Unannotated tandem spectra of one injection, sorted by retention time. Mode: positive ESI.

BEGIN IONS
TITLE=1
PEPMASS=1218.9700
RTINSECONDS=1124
414.306 27
611.364 63
714.917 46
1060.842 45
1069.423 32
1071.956 100
1073.518 63
1122.090 33
1181.085 28
1199.785 42
END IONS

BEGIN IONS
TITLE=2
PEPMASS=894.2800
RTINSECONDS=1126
504.346 35
559.610 59
693.030 40
792.751 44
849.214 70
850.608 54
857.154 39
860.522 46
875.419 100
876.438 55
END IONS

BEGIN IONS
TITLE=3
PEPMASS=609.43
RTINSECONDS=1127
489.979 35
523.150 46
546.559 39
549.312 65
550.398 39
566.451 55
580.643 41
581.514 100
591.212 56
594.223 31
END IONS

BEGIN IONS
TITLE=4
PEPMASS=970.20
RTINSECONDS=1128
733.958 21
766.509 19
795.209 24
822.523 21
825.976 30
841.333 100
916.337 36
934.627 23
951.519 26
952.510 30
END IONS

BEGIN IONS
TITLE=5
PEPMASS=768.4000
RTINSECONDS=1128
444.258 22
626.345 19
666.417 18
667.524 43
668.684 26
670.284 30
724.594 21
749.589 100
750.441 66
751.077 28
END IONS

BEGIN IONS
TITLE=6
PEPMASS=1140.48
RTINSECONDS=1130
1007.512 7
1077.436 5
1094.335 7
1095.504 100
1096.569 49
1097.469 14
1111.507 9
1112.418 5
1121.464 20
1122.455 8
END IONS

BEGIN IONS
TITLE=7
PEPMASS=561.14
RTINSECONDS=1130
462.199 100
463.132 66
493.894 38
501.323 45
516.240 64
517.248 93
518.537 41
533.429 61
543.497 62
551.616 57
END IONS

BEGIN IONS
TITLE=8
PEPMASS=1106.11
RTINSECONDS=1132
462.213 2
844.251 2
859.395 3
860.448 22
861.463 78
862.362 100
973.334 3
1061.442 2
1087.366 9
END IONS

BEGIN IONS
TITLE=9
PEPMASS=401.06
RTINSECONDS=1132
339.371 14
340.146 69
341.231 14
372.275 12
374.175 9
384.227 13
385.431 39
386.259 100
387.295 23
399.236 33
END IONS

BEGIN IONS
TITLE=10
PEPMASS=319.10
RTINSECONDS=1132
231.100 23
241.259 10
259.323 34
262.061 16
282.284 10
283.228 24
290.070 29
301.171 100
304.329 21
317.317 14
END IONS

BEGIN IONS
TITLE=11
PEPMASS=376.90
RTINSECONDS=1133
348.127 2
349.244 4
359.223 3
360.161 6
361.305 43
362.214 100
363.325 3
375.389 51
END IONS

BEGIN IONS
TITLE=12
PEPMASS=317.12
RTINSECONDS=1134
175.214 7
177.133 12
231.186 6
239.096 7
257.251 14
271.213 15
275.228 7
281.204 21
299.096 100
317.120 50
END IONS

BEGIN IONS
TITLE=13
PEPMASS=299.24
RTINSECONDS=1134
189.124 17
199.054 17
213.127 17
229.130 27
239.126 41
243.204 19
253.243 19
257.094 46
271.246 36
281.131 100
END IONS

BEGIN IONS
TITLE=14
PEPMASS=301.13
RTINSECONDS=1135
175.098 11
189.109 14
199.166 8
215.195 30
239.129 7
241.185 38
255.311 10
259.212 15
265.233 18
283.141 100
END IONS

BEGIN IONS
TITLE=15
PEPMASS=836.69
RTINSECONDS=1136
496.228 7
529.265 16
538.351 6
659.499 39
660.391 31
689.484 10
691.343 8
817.349 100
818.448 65
819.397 17
END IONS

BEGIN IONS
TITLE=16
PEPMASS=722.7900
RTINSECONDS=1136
409.171 42
495.311 57
571.812 31
662.513 31
679.482 31
690.181 39
691.149 47
694.378 34
703.581 53
704.454 100
END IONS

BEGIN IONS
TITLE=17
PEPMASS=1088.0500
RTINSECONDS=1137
641.161 23
789.343 15
843.381 31
844.325 100
845.453 32
859.402 23
940.736 17
1060.506 41
1068.872 21
1069.516 26
END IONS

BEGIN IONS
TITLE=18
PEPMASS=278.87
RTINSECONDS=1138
108.947 31
143.063 30
148.883 43
163.082 75
176.218 34
209.250 46
219.231 45
232.230 100
242.197 58
261.326 38
END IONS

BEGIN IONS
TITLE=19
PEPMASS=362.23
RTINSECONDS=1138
133.126 10
175.206 12
203.189 26
221.122 56
231.157 23
249.248 11
334.128 100
344.195 16
347.328 30
348.263 19
END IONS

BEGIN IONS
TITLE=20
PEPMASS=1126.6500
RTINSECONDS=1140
993.483 7
1026.391 6
1063.401 6
1080.836 14
1081.548 100
1082.556 44
1083.515 15
1097.525 8
1107.457 18
1108.506 7
END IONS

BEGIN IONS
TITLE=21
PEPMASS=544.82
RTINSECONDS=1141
244.259 21
276.054 3
314.090 3
405.214 5
413.958 3
444.099 7
462.096 100
488.026 5
530.613 10
535.687 2
END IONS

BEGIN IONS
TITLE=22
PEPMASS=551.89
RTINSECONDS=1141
244.159 18
321.026 4
434.080 2
444.172 8
462.084 100
463.090 3
494.979 6
507.393 4
537.613 6
END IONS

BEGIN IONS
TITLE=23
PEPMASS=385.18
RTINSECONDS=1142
271.054 8
324.678 8
325.303 100
367.217 2
END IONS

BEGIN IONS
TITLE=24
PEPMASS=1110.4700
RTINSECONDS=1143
765.266 6
978.515 6
979.445 4
1011.381 4
1066.443 100
1067.501 55
1082.481 9
1083.528 7
1092.458 19
1093.541 10
END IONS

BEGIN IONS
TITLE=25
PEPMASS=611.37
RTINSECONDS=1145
493.378 2
537.322 26
538.312 20
539.363 3
551.389 5
565.297 21
567.327 100
568.315 13
579.265 5
593.172 3
END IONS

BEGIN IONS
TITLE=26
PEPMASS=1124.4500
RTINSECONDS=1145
779.308 8
992.514 11
1025.343 6
1062.445 9
1079.935 30
1080.570 100
1081.615 49
1096.554 10
1106.489 22
1107.510 7
END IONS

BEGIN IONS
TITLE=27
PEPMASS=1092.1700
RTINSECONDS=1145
845.244 2
846.433 25
847.481 85
848.347 100
1073.331 7
END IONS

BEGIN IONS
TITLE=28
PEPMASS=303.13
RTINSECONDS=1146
161.187 9
201.229 7
215.115 7
229.157 10
242.204 10
243.244 12
247.004 8
267.243 24
284.102 19
285.141 100
END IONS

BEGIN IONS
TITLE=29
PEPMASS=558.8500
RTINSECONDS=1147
244.227 18
328.086 2
418.977 8
434.287 3
444.144 8
462.096 100
462.992 5
502.041 6
535.835 7
544.592 5
END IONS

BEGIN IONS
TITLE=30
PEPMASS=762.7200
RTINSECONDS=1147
384.338 68
401.104 100
411.110 13
505.757 9
573.228 18
611.421 18
726.290 15
743.304 25
744.316 33
753.574 9
END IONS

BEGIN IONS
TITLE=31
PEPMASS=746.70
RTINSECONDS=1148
359.013 6
384.402 20
385.156 9
569.431 100
570.507 34
611.535 8
627.244 16
701.213 6
727.365 19
728.390 23
END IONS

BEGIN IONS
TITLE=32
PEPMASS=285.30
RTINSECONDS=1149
211.255 10
215.220 8
225.154 10
227.227 21
229.213 7
241.138 23
242.189 26
243.186 19
257.210 9
267.185 100
END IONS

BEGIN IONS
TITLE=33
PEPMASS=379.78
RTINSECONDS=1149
175.180 17
213.176 12
300.316 14
309.249 19
333.323 23
343.348 11
350.922 42
361.082 39
361.863 26
364.236 100
END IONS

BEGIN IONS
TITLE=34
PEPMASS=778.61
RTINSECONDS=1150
497.357 100
498.426 23
521.335 43
522.304 18
609.137 12
693.299 14
750.781 24
751.454 45
759.614 16
760.640 35
END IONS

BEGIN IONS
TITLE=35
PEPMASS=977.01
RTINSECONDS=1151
479.929 100
533.450 48
631.316 37
733.476 58
801.239 39
816.664 33
879.563 53
917.535 44
945.445 58
959.776 73
END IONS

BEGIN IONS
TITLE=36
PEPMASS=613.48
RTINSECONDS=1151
538.471 8
539.367 28
540.267 19
553.349 5
567.297 33
568.559 15
569.339 100
570.355 7
581.379 3
595.196 6
END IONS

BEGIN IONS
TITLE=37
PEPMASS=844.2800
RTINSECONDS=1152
397.183 17
500.284 19
554.300 17
583.400 11
627.215 100
726.237 12
727.720 14
746.206 20
801.368 20
825.248 28
END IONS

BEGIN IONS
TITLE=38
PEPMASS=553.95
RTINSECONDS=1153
244.130 23
245.195 11
413.408 10
445.116 9
462.141 100
463.116 93
464.095 46
465.234 18
496.452 11
539.151 8
END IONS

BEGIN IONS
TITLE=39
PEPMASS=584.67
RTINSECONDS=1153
346.134 31
365.997 42
380.156 84
439.210 100
539.836 31
557.665 30
561.741 89
562.744 31
566.638 54
568.462 29
END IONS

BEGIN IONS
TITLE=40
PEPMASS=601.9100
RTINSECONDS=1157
523.321 25
525.268 92
526.194 51
526.796 25
541.308 39
557.346 25
574.439 21
583.333 100
584.315 33
586.321 27
END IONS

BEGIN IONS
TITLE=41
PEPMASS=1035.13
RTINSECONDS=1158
629.336 35
710.722 28
767.736 31
887.659 58
888.886 24
934.647 25
1000.815 75
1003.293 63
1016.536 100
1017.435 73
END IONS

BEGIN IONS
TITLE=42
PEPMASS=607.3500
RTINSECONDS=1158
248.995 4
341.090 12
381.282 100
541.752 6
547.225 3
553.169 2
571.129 2
589.070 70
END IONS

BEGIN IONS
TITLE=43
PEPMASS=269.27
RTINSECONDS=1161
147.187 39
159.162 45
161.207 33
173.161 37
185.184 44
187.204 32
199.165 83
213.227 100
227.183 78
241.112 35
END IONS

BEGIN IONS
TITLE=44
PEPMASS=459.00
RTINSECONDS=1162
236.230 45
346.061 28
399.365 100
430.187 81
431.403 100
440.530 97
441.503 55
443.400 42
444.232 67
445.260 62
END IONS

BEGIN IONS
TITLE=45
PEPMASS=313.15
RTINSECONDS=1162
95.099 3
148.902 4
204.096 3
204.828 11
238.836 5
294.277 2
295.134 4
304.300 100
305.295 19
END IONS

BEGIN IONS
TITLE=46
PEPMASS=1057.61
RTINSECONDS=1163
784.399 4
910.308 3
911.465 30
912.778 3
929.517 11
930.496 100
END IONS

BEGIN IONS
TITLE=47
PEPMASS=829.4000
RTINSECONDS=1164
667.715 2
713.440 7
731.410 7
735.542 12
736.380 52
737.283 100
768.538 3
769.380 4
810.633 10
811.611 5
END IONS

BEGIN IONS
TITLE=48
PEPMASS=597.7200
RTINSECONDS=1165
237.136 88
510.776 60
538.342 50
552.617 43
553.300 93
565.232 47
569.443 49
579.230 100
580.481 44
584.545 60
END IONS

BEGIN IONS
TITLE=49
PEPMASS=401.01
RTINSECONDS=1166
239.257 2
323.254 5
340.293 12
341.261 100
365.267 4
382.214 5
383.252 5
386.248 7
399.440 3
END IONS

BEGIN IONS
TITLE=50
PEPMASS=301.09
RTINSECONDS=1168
175.044 12
180.131 11
189.173 13
213.081 12
215.161 29
220.153 10
255.158 11
259.194 21
265.181 17
283.303 100
END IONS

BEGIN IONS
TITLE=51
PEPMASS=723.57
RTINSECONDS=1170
469.352 13
495.413 35
577.504 18
650.402 14
663.466 19
679.808 15
687.418 13
704.308 27
705.202 100
706.052 25
END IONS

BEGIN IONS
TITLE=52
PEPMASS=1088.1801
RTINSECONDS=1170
843.531 7
844.342 24
845.314 100
859.529 6
941.529 33
942.594 18
960.442 67
961.711 22
1060.556 10
1070.318 24
END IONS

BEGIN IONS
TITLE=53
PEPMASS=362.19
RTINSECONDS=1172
132.094 36
157.195 22
175.095 22
213.150 21
221.223 82
231.044 45
302.192 18
334.125 100
344.163 22
348.245 23
END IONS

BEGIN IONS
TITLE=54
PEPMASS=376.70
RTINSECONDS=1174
257.102 8
265.776 11
266.890 15
285.252 8
295.755 12
358.319 27
359.077 13
360.123 11
361.209 51
362.293 100
END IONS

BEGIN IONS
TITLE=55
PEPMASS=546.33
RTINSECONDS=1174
276.132 22
277.089 22
278.168 21
462.134 62
463.170 31
501.348 13
519.190 11
528.995 100
531.570 12
532.276 10
END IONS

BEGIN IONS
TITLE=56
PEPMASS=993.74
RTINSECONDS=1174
817.630 52
831.678 31
865.549 100
931.386 34
950.166 29
956.680 37
960.344 36
961.239 38
962.653 87
975.183 51
END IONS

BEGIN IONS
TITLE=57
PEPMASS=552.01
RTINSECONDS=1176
244.178 19
307.165 3
321.005 3
412.129 7
425.320 4
444.183 9
462.122 100
463.090 12
495.226 7
537.751 5
END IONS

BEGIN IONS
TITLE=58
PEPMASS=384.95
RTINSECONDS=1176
271.067 100
272.163 16
302.279 3
323.886 19
325.283 69
338.337 7
356.343 3
366.293 5
367.324 6
370.228 4
END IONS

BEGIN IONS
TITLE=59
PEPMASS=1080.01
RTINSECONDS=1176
779.313 90
933.675 83
937.284 40
948.719 37
981.551 47
1021.546 46
1035.063 46
1043.650 40
1052.609 46
1062.598 100
END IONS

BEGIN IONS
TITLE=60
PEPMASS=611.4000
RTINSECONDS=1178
537.315 27
538.315 23
539.316 3
551.354 6
565.333 21
567.329 100
568.447 15
579.265 5
END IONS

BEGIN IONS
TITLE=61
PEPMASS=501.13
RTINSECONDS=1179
321.245 3
381.100 24
413.162 3
440.695 17
441.298 100
482.401 2
END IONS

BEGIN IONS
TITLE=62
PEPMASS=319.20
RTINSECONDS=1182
231.054 6
241.209 9
259.141 7
273.138 13
282.223 9
283.265 23
290.267 6
300.332 39
301.259 100
304.282 10
END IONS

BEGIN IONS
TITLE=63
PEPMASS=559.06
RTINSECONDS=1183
244.168 13
328.096 4
418.997 4
444.105 11
462.110 100
463.223 14
476.101 7
502.268 7
527.248 3
544.792 6
END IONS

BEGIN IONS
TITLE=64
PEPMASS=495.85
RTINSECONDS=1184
144.075 4
162.141 4
184.095 11
185.060 6
221.234 7
236.133 100
335.310 4
466.389 5
477.436 23
478.443 57
END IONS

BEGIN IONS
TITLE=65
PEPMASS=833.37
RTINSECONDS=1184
351.292 3
527.264 25
528.306 6
657.304 100
673.358 7
687.361 28
688.453 3
800.203 3
814.340 5
815.339 18
END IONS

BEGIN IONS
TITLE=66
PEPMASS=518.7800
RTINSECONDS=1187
359.339 10
439.287 9
458.207 45
459.277 100
461.467 11
475.426 28
500.246 61
501.394 14
504.200 20
509.589 19
END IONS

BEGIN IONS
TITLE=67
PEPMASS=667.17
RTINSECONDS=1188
351.096 27
355.310 18
395.406 19
553.562 18
593.074 28
611.298 21
623.298 23
639.063 15
648.697 100
649.469 74
END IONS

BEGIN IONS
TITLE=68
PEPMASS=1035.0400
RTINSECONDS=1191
797.672 28
886.926 17
887.719 100
888.583 80
889.601 50
977.057 19
998.879 44
1002.785 56
1016.047 37
1016.782 27
END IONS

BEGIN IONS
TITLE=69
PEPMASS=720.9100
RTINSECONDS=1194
326.157 100
439.235 13
453.263 52
566.390 3
614.779 6
616.615 4
648.377 8
677.494 3
681.794 3
702.230 7
END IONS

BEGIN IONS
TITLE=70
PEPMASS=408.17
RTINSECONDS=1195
188.139 33
203.221 2
221.206 32
289.191 7
290.032 80
312.161 3
318.063 60
336.333 6
390.105 100
END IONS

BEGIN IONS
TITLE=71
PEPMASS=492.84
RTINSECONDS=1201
275.270 29
318.272 29
376.364 36
420.182 49
433.255 52
449.407 40
474.102 100
475.092 83
477.360 73
478.455 72
END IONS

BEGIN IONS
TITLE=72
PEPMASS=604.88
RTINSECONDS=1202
366.048 33
529.369 26
530.148 25
531.183 58
531.953 23
545.161 79
573.349 24
586.462 54
587.265 100
592.689 26
END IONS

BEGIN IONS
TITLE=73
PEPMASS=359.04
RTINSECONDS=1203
119.118 5
175.091 43
177.168 7
271.183 13
281.279 9
299.115 100
301.088 7
317.114 10
340.414 28
341.331 15
END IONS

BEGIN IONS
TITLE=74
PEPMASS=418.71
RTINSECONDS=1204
333.925 20
336.231 30
382.283 51
390.396 100
391.400 20
400.315 36
401.391 47
402.361 60
403.195 86
404.251 56
END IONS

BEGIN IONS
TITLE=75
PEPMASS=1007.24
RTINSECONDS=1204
749.990 27
844.504 18
879.410 100
880.654 41
942.405 50
956.745 26
973.792 42
974.579 91
988.351 35
989.695 21
END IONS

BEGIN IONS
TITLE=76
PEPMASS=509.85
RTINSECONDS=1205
276.142 70
277.323 69
303.246 54
304.139 63
304.938 37
437.206 100
481.416 51
491.181 78
492.438 47
494.162 56
END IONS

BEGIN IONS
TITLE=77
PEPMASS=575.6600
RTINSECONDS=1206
240.850 21
263.269 13
338.146 71
480.260 9
502.303 21
511.218 43
515.318 100
517.346 17
556.704 20
557.617 38
END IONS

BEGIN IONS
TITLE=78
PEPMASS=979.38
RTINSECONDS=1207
548.227 8
700.344 9
767.383 6
832.067 42
832.681 100
833.383 13
833.986 22
874.450 7
919.297 7
961.411 15
END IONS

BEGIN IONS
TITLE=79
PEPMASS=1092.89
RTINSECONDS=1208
463.387 6
847.291 7
848.408 10
891.630 4
945.703 13
946.828 22
947.686 100
1035.768 4
1059.567 5
1073.291 9
END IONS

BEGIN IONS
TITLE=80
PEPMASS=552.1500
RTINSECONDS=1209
239.172 11
244.279 11
281.332 18
299.085 100
317.093 12
358.946 65
462.095 66
463.130 14
491.962 15
534.421 10
END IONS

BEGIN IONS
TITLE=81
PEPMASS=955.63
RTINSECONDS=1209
808.956 12
809.649 100
810.772 26
827.716 4
828.465 20
END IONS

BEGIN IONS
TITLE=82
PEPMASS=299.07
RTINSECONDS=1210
211.121 20
215.068 15
217.203 16
229.130 33
239.193 56
243.123 23
253.267 23
257.270 49
271.127 65
281.152 100
END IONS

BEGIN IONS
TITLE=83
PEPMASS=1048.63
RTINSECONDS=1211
876.303 47
902.010 63
902.727 70
920.592 72
921.377 59
981.726 52
1015.446 100
1017.757 56
1029.193 59
1030.169 65
END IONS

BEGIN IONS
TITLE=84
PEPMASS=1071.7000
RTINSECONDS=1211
798.577 5
925.006 12
925.618 31
926.557 2
942.942 3
943.938 23
944.580 100
END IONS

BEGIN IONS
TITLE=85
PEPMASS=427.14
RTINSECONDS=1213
186.114 5
254.949 4
277.102 5
307.097 13
367.244 100
399.837 7
408.429 13
409.495 7
411.397 5
413.465 11
END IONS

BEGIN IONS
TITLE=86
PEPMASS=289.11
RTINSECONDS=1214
109.094 10
161.171 15
173.064 12
175.106 30
176.918 14
215.264 14
219.032 8
245.250 8
247.238 7
271.283 100
END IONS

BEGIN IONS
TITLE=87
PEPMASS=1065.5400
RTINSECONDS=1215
501.160 9
762.418 6
918.588 13
919.550 7
937.571 100
938.608 13
1006.589 7
1032.264 10
1037.088 6
1046.618 10
END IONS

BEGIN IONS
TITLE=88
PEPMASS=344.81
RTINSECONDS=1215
126.093 15
136.028 12
157.205 11
159.082 10
215.166 13
283.320 17
285.063 10
298.785 13
317.387 25
326.241 100
END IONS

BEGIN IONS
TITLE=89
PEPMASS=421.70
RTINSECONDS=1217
321.231 77
341.194 100
363.307 14
378.334 19
389.038 39
392.230 42
393.448 42
403.270 71
406.342 27
407.382 30
END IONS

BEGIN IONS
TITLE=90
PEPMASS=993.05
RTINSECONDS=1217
845.987 28
846.658 100
848.047 38
865.067 38
884.432 32
914.671 17
949.319 20
961.721 25
974.077 38
975.009 59
END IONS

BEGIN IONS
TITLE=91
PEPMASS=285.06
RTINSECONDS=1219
159.158 12
211.107 12
215.142 11
225.106 16
227.220 21
229.289 16
241.242 19
242.214 17
243.178 19
267.269 100
END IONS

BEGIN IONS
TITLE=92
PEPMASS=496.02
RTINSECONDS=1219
184.169 13
236.265 100
407.693 8
463.388 9
464.672 10
466.235 9
468.269 11
477.399 23
478.444 80
482.190 11
END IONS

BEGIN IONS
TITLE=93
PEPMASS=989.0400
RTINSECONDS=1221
688.578 33
689.560 57
733.888 25
841.610 100
842.705 27
860.343 57
861.460 20
862.523 16
955.703 16
957.060 18
END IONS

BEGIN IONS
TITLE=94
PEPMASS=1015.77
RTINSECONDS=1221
868.094 57
868.770 100
869.702 38
870.712 6
886.770 4
887.591 12
888.523 4
910.574 2
996.649 2
END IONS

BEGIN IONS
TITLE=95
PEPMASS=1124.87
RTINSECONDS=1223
881.572 3
996.815 6
997.627 100
998.746 3
1079.925 3
1080.546 27
1081.544 20
1096.515 2
1106.594 5
1107.601 3
END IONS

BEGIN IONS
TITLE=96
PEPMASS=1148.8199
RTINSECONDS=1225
849.501 7
861.548 6
862.758 7
863.645 20
987.524 12
1000.678 11
1001.730 48
1002.563 8
1003.720 100
1129.868 6
END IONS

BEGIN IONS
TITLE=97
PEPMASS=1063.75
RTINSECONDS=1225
444.174 39
916.447 50
917.794 27
920.075 10
936.944 16
937.623 100
999.010 15
1030.689 58
1031.717 13
1044.664 18
END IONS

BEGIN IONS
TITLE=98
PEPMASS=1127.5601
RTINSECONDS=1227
854.571 5
981.648 100
982.723 10
999.055 4
1000.008 37
1000.622 94
1081.837 2
1082.596 8
1083.617 4
END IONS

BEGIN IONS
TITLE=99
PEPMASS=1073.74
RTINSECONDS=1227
925.847 21
926.760 100
927.770 28
928.824 6
944.899 4
945.618 9
946.578 3
1013.664 2
1014.653 4
END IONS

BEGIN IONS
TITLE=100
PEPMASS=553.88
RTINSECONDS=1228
236.268 11
237.136 14
462.274 38
463.356 12
464.039 19
474.689 12
480.285 100
535.374 33
536.314 14
544.863 14
END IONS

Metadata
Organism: Okeania lorea
MS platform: LTQ Advantage Max spectrometer
Study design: Cyanobacterial samples identified as Okeania lorea were analysed by LC-MS/MS for GNPS molecular networking.
Sample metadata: method: LTQ Advantage Max
Title: Cyanobacteria, Okeania lorea
